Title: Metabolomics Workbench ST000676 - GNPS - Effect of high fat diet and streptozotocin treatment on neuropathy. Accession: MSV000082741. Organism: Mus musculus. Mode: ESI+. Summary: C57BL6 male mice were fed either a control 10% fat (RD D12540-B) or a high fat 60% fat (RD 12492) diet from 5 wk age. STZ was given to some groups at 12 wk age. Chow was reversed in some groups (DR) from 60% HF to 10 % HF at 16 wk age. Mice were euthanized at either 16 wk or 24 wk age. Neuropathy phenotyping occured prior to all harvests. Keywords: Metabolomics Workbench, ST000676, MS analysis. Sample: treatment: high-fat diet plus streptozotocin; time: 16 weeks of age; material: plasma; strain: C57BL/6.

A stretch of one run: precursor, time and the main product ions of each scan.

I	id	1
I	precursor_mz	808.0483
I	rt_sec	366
M/Z | norm. int. [%]
184.072 | 100
185.075 | 34
125.000 | 9
804.995 | 5
186.077 | 5
86.098 | 4
805.993 | 3

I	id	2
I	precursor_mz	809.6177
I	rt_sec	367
M/Z | norm. int. [%]
184.073 | 100
185.076 | 57
186.077 | 43
806.995 | 12
187.080 | 6
124.999 | 5

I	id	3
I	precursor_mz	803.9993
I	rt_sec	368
M/Z | norm. int. [%]
184.073 | 100
783.576 | 43
782.577 | 33
784.589 | 30
783.549 | 25
782.545 | 18
621.473 | 10
185.075 | 10
745.472 | 10
801.046 | 8
219.172 | 6

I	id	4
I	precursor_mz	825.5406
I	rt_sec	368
M/Z | norm. int. [%]
825.541 | 100
478.327 | 12
550.327 | 10
623.503 | 5
697.425 | 5
806.566 | 4
807.566 | 3
697.915 | 2
785.443 | 2
551.336 | 2
661.416 | 2
712.273 | 1
184.073 | 1
808.573 | 1
479.332 | 1
367.200 | 1
624.502 | 1
822.891 | 1
514.289 | 1
550.267 | 1
823.418 | 1
640.270 | 1

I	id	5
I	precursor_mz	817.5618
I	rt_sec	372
M/Z | norm. int. [%]
759.571 | 100
184.073 | 17
758.568 | 11
783.573 | 6
784.576 | 4
806.573 | 4
628.536 | 3
782.567 | 3
185.077 | 2

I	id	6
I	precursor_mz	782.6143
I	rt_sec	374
M/Z | norm. int. [%]
184.073 | 100
780.076 | 24
125.000 | 10
496.340 | 9
184.857 | 8
185.066 | 6
184.961 | 6
185.168 | 6
86.098 | 5
526.330 | 4
478.328 | 3
599.503 | 2

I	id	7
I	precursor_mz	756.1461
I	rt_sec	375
M/Z | norm. int. [%]
184.074 | 100
86.101 | 8

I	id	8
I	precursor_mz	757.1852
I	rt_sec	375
M/Z | norm. int. [%]
184.071 | 100
616.546 | 9
166.061 | 5

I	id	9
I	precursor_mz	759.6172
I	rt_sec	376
M/Z | norm. int. [%]
184.072 | 100
185.074 | 63
757.153 | 27
125.000 | 11
184.857 | 7
497.343 | 6
86.097 | 5
496.340 | 4
576.509 | 4
184.966 | 3
503.333 | 3
166.062 | 2

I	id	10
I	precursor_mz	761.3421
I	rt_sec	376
M/Z | norm. int. [%]
184.073 | 100
185.076 | 51
186.078 | 38
759.149 | 7
187.081 | 5
125.000 | 4

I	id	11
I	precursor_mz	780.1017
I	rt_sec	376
M/Z | norm. int. [%]
721.474 | 100
759.570 | 83
597.486 | 67
758.568 | 45
760.576 | 37
184.072 | 25
575.505 | 17
146.981 | 7
778.061 | 5

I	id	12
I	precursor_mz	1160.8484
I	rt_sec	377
M/Z | norm. int. [%]
780.549 | 100
758.571 | 64
1160.838 | 56
781.555 | 53
804.551 | 51
782.567 | 43
759.572 | 37
805.553 | 29
783.570 | 13
184.072 | 10
721.466 | 6
760.577 | 5
721.492 | 4
745.475 | 3
597.490 | 2
783.542 | 2
722.471 | 2

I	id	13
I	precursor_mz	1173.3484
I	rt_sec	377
M/Z | norm. int. [%]
780.550 | 100
758.569 | 78
830.561 | 58
1173.340 | 41
808.585 | 38
781.554 | 33
782.567 | 20
804.548 | 16
759.574 | 15
805.554 | 14
184.072 | 11
806.558 | 9
721.458 | 8
831.563 | 6
809.597 | 5
783.547 | 4
771.484 | 4
621.486 | 4
783.604 | 4
804.590 | 4
805.615 | 3
809.623 | 2

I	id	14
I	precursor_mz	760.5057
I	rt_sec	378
M/Z | norm. int. [%]
184.073 | 100
185.075 | 57
186.077 | 36
758.149 | 16
125.000 | 8
86.098 | 3
497.342 | 3
498.345 | 3
577.511 | 2

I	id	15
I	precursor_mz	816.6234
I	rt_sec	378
M/Z | norm. int. [%]
758.569 | 100
816.619 | 22
184.073 | 12

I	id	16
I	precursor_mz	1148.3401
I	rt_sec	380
M/Z | norm. int. [%]
780.548 | 100
758.567 | 73
1148.343 | 25
781.556 | 13
759.568 | 8
721.476 | 6
184.072 | 5
597.477 | 4

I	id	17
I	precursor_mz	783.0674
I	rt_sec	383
M/Z | norm. int. [%]
184.073 | 100
780.551 | 9
185.076 | 9
759.574 | 9
758.572 | 8
781.562 | 8
783.064 | 4
124.999 | 2
781.071 | 2

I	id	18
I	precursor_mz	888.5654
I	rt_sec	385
M/Z | norm. int. [%]
888.569 | 100
806.567 | 79
747.490 | 14
623.504 | 6
828.477 | 2
787.591 | 2

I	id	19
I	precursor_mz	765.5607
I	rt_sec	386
M/Z | norm. int. [%]
580.539 | 100
579.536 | 15
624.504 | 7

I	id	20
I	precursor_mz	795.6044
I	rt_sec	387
M/Z | norm. int. [%]
784.586 | 100
184.073 | 16
785.588 | 11
747.494 | 10
623.500 | 9
626.519 | 3
736.498 | 3

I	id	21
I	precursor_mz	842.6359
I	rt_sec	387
M/Z | norm. int. [%]
784.586 | 100
842.628 | 39
184.074 | 11
783.486 | 3
659.496 | 2

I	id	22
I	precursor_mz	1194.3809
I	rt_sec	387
M/Z | norm. int. [%]
784.584 | 100
785.584 | 84
786.597 | 21
806.564 | 6
1194.390 | 6
1177.375 | 5
820.582 | 4
184.075 | 4
787.607 | 4
796.572 | 3
809.579 | 3
818.563 | 3
819.584 | 3
808.560 | 2
810.588 | 2
795.553 | 2

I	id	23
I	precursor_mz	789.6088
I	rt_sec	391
M/Z | norm. int. [%]
731.605 | 100
730.481 | 84
184.073 | 27
606.491 | 13
784.583 | 12
772.587 | 11
648.503 | 9
729.492 | 5
605.488 | 3
746.486 | 3
604.534 | 3
787.031 | 3

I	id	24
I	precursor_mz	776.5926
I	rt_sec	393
M/Z | norm. int. [%]
776.597 | 100
756.552 | 11
184.073 | 10
734.571 | 9
718.587 | 4
757.554 | 3
758.561 | 3
185.077 | 3
186.077 | 3
635.530 | 2
735.571 | 2
697.474 | 1
187.083 | 1
766.579 | 1
635.561 | 1
698.469 | 1
635.493 | 1
573.482 | 1
607.521 | 1
772.586 | 1
759.489 | 1
772.562 | 1

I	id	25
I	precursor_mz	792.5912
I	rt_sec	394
M/Z | norm. int. [%]
792.589 | 100
734.568 | 40
184.073 | 21
651.533 | 4
790.063 | 1

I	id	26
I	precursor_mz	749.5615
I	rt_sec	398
M/Z | norm. int. [%]
386.278 | 100
385.274 | 77
364.261 | 48
608.511 | 47
365.264 | 34
509.286 | 9
731.519 | 7
508.280 | 5
279.269 | 4
280.270 | 3
607.508 | 3
266.284 | 3
747.136 | 3
267.289 | 2

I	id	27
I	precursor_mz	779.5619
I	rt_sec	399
M/Z | norm. int. [%]
779.561 | 100
638.522 | 10
580.538 | 9
504.345 | 8
478.329 | 6
760.587 | 5
720.531 | 3
577.518 | 3
651.432 | 3
596.539 | 2
184.073 | 2
761.608 | 1
579.536 | 1
638.430 | 1
739.473 | 1
637.517 | 1
666.300 | 1
505.353 | 1

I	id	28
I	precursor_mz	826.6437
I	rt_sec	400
M/Z | norm. int. [%]
768.591 | 100
184.074 | 18
766.601 | 10
766.557 | 2

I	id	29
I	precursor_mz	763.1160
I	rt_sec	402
M/Z | norm. int. [%]
184.073 | 100
185.076 | 40
186.078 | 23
125.000 | 5
760.158 | 3
761.160 | 3
187.079 | 2

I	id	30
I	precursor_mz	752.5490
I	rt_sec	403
M/Z | norm. int. [%]
752.551 | 100
611.532 | 64
579.534 | 11
610.524 | 7
609.528 | 6

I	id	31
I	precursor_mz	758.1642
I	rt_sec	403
M/Z | norm. int. [%]
184.073 | 100
185.077 | 8
125.000 | 2

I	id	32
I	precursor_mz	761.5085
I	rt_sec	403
M/Z | norm. int. [%]
184.073 | 100
185.075 | 36
759.163 | 21
125.000 | 9
184.961 | 6
497.343 | 5
184.856 | 5
86.097 | 4
496.341 | 4
578.524 | 3
505.347 | 2

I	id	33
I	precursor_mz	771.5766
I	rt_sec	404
M/Z | norm. int. [%]
184.074 | 100
760.585 | 81
185.076 | 14
723.496 | 9
761.586 | 9
599.499 | 6

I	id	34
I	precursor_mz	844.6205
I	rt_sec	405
M/Z | norm. int. [%]
844.620 | 100
836.606 | 81
835.603 | 80
834.599 | 40
837.609 | 32
184.072 | 23
786.603 | 23
761.591 | 15
185.077 | 2

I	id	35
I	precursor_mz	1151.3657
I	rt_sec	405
M/Z | norm. int. [%]
782.564 | 100
760.588 | 90
1151.380 | 28
782.609 | 20
761.580 | 12
723.493 | 7
782.511 | 7
184.073 | 6
783.555 | 5
761.612 | 5
834.578 | 3
835.596 | 3

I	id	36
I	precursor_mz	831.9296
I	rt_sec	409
M/Z | norm. int. [%]
773.509 | 100
649.518 | 89
811.602 | 76
810.600 | 68
184.073 | 25
812.610 | 15
627.528 | 8
786.614 | 7
146.981 | 3
548.307 | 2

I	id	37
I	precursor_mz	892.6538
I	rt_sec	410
M/Z | norm. int. [%]
834.600 | 100
810.581 | 15
184.076 | 9
751.533 | 3
832.570 | 3
667.591 | 2
810.627 | 2
889.729 | 2

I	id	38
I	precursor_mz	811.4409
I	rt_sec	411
M/Z | norm. int. [%]
184.072 | 100
185.074 | 36
809.015 | 20
124.999 | 9
184.961 | 5
525.373 | 5
524.367 | 4
86.097 | 4

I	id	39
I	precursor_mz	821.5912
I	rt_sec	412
M/Z | norm. int. [%]
810.599 | 100
184.073 | 37
811.602 | 18
773.501 | 14
649.510 | 14
809.596 | 6
652.535 | 6
808.581 | 5
185.076 | 4
812.612 | 3
652.561 | 3
814.606 | 3
789.596 | 3
787.616 | 3
194.056 | 3
625.513 | 2
813.591 | 2
650.512 | 2

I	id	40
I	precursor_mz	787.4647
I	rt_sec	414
M/Z | norm. int. [%]
184.072 | 100
185.074 | 36
785.094 | 25
125.000 | 10
184.857 | 6
525.374 | 6
184.961 | 5
86.097 | 4
524.372 | 4
604.536 | 3
503.332 | 2

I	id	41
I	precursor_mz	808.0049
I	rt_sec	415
M/Z | norm. int. [%]
749.510 | 100
787.600 | 100
786.601 | 87
625.516 | 78
184.072 | 52
788.606 | 27
603.534 | 18
146.981 | 6
185.076 | 5
805.992 | 2
465.236 | 2

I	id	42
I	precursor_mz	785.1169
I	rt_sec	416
M/Z | norm. int. [%]
184.073 | 100
782.571 | 14
783.570 | 11
760.578 | 10
761.583 | 9
185.076 | 9
783.123 | 3
125.001 | 2
749.519 | 2
724.485 | 2

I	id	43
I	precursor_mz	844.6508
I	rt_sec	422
M/Z | norm. int. [%]
786.601 | 100
184.072 | 13

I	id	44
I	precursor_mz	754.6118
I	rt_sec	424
M/Z | norm. int. [%]
613.547 | 100
736.608 | 69
574.552 | 31
369.356 | 14
612.544 | 14
262.253 | 13
737.560 | 11
556.539 | 8
611.544 | 7
592.561 | 7
629.536 | 4
264.266 | 4
719.571 | 3
280.265 | 3
184.071 | 3
315.196 | 3
579.542 | 3
639.585 | 3
695.539 | 3
746.602 | 2
391.298 | 2

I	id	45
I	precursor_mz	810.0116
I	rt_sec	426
M/Z | norm. int. [%]
184.073 | 100
784.584 | 35
785.591 | 19
750.518 | 14
626.521 | 12
725.511 | 6
775.519 | 5
601.513 | 4
776.540 | 3
787.608 | 3
808.011 | 2
146.981 | 2
651.513 | 2
651.548 | 2

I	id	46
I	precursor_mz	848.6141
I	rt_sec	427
M/Z | norm. int. [%]
848.619 | 100
790.611 | 14
184.072 | 10
789.537 | 1
665.539 | 1

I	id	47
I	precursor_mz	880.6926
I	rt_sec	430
M/Z | norm. int. [%]
822.639 | 100
762.605 | 63
184.072 | 18
763.592 | 7
763.625 | 5
603.538 | 5
821.644 | 3
760.176 | 2
782.599 | 2
765.616 | 2

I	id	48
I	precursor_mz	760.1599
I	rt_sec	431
M/Z | norm. int. [%]
184.073 | 100
185.077 | 10
742.635 | 3
125.000 | 3

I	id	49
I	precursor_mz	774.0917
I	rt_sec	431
M/Z | norm. int. [%]
184.073 | 100
762.601 | 89
763.609 | 83
774.091 | 22
612.591 | 14
185.077 | 13
725.524 | 11
594.571 | 8
601.528 | 7
726.510 | 7
575.499 | 5
632.550 | 5
764.595 | 4
186.077 | 4
612.628 | 4
716.615 | 4
125.001 | 3
146.981 | 3
725.482 | 3
579.531 | 2
580.528 | 2

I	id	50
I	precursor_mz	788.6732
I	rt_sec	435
M/Z | norm. int. [%]
184.072 | 100
786.103 | 29
524.372 | 10
125.000 | 10
184.857 | 8
185.066 | 7
185.168 | 5
184.963 | 5
86.098 | 4
504.344 | 4
605.550 | 4
506.359 | 3

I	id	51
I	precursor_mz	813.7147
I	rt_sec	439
M/Z | norm. int. [%]
184.073 | 100
185.076 | 44
186.078 | 17
795.667 | 13
811.078 | 8
125.000 | 3

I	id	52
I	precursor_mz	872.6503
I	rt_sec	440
M/Z | norm. int. [%]
814.631 | 100
785.651 | 12
184.073 | 12
789.620 | 6

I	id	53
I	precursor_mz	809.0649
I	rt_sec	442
M/Z | norm. int. [%]
749.560 | 100
625.570 | 67
184.073 | 28
750.563 | 27
721.554 | 19
580.536 | 19
624.569 | 17
748.555 | 11
626.568 | 10
625.525 | 7
579.530 | 6
784.590 | 5
751.522 | 5
748.593 | 4
627.525 | 4
640.563 | 4
626.523 | 4
780.555 | 3

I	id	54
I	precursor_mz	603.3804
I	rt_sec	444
M/Z | norm. int. [%]
586.481 | 100
550.642 | 24
335.181 | 19
325.172 | 19

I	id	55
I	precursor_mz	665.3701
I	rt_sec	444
M/Z | norm. int. [%]
623.326 | 100
605.317 | 34
665.372 | 31
567.262 | 30
215.143 | 9
511.201 | 6
271.205 | 5
549.254 | 5
335.171 | 5
361.093 | 4
503.306 | 4
259.074 | 4
279.110 | 4
630.537 | 4
159.077 | 4
297.129 | 3
315.134 | 3
648.560 | 3
305.030 | 2
417.145 | 2

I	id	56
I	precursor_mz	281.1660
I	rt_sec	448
M/Z | norm. int. [%]
151.028 | 100
150.027 | 82
149.023 | 57
281.164 | 21
207.091 | 17
206.089 | 6
121.028 | 4
122.032 | 3
123.032 | 3
205.083 | 2

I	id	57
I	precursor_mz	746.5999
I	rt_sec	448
M/Z | norm. int. [%]
746.600 | 100
605.550 | 34
184.073 | 11

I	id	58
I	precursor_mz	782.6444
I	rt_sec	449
M/Z | norm. int. [%]
764.638 | 100
602.587 | 42
184.073 | 31
264.268 | 22
641.574 | 19
584.577 | 11
723.498 | 9
620.593 | 8
599.494 | 4
577.518 | 3
236.237 | 3

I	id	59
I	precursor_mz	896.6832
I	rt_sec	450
M/Z | norm. int. [%]
838.631 | 100
184.073 | 7
836.615 | 4

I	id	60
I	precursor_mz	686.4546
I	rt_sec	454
M/Z | norm. int. [%]
391.284 | 100
279.158 | 33
686.447 | 30
149.023 | 24
340.292 | 15
339.289 | 9
341.295 | 8
205.085 | 7
167.033 | 6
669.527 | 4
651.521 | 3
408.316 | 3
261.153 | 3
113.133 | 3
